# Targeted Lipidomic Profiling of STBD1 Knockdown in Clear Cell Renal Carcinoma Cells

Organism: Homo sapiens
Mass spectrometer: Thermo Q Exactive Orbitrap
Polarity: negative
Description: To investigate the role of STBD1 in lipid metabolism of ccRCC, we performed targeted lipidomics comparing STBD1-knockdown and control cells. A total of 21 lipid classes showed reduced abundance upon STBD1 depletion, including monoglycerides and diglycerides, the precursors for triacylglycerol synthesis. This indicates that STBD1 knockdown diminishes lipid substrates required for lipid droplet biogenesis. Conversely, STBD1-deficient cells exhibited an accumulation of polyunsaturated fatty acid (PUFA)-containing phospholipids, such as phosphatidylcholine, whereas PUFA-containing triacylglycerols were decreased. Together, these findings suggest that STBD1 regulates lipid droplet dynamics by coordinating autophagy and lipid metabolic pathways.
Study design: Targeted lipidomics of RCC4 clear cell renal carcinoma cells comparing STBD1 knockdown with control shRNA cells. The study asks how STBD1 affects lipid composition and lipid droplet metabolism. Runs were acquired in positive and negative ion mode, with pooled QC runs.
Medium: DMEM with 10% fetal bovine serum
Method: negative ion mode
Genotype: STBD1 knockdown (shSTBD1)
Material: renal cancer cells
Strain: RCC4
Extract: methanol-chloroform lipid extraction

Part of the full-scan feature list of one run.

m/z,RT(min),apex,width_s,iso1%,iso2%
830.5173,7.82,3.0e4,6,-,-
1046.4860,7.82,2.9e4,8,-,-
1019.4681,7.82,2.7e4,13,-,-
712.4919,7.84,5.7e4,10,-,-
1022.6651,7.84,5.2e4,7,-,-
746.4953,7.84,2.8e4,19,-,-
265.8509,7.84,2.5e4,36,-,-
241.1442,7.84,2.0e4,15,-,-
1080.4826,7.87,1.1e5,10,60,-
975.4381,7.87,9.2e4,8,-,-
739.5953,7.87,6.5e4,8,-,-
907.4498,7.87,6.0e4,7,-,-
922.5133,7.87,5.4e4,8,-,-
233.1027,7.87,3.8e4,16,-,-
1504.0805,7.90,1.3e5,7,-,-
844.5263,7.90,1.3e5,7,-,-
807.5283,7.90,1.3e5,8,-,-
938.4914,7.90,1.3e5,8,59,-
934.4791,7.90,1.2e5,10,47,-
491.3416,7.90,1.1e5,5,-,-
870.5045,7.90,1.1e5,8,58,-
1006.4788,7.90,9.3e4,7,-,-
840.4699,7.90,9.2e4,11,-,-
860.5017,7.90,8.9e4,10,-,-
798.5362,7.90,8.9e4,8,-,-
839.4633,7.90,8.6e4,10,-,-
825.5226,7.90,7.6e4,7,-,-
804.4796,7.90,7.1e4,6,60,-
492.3434,7.90,6.7e4,7,-,-
1148.4702,7.90,6.0e4,10,-,-
868.4924,7.90,5.4e4,8,-,-
339.2330,7.90,5.1e4,11,-,-
221.8421,7.90,5.1e4,28,-,-
229.1442,7.90,4.5e4,37,-,-
238.8913,7.90,4.2e4,33,-,-
962.5340,7.90,3.9e4,13,-,-
1216.4553,7.90,3.3e4,8,-,-
257.8190,7.90,3.1e4,11,-,-
928.4911,7.90,3.0e4,10,-,-
211.0972,7.90,2.8e4,26,-,-
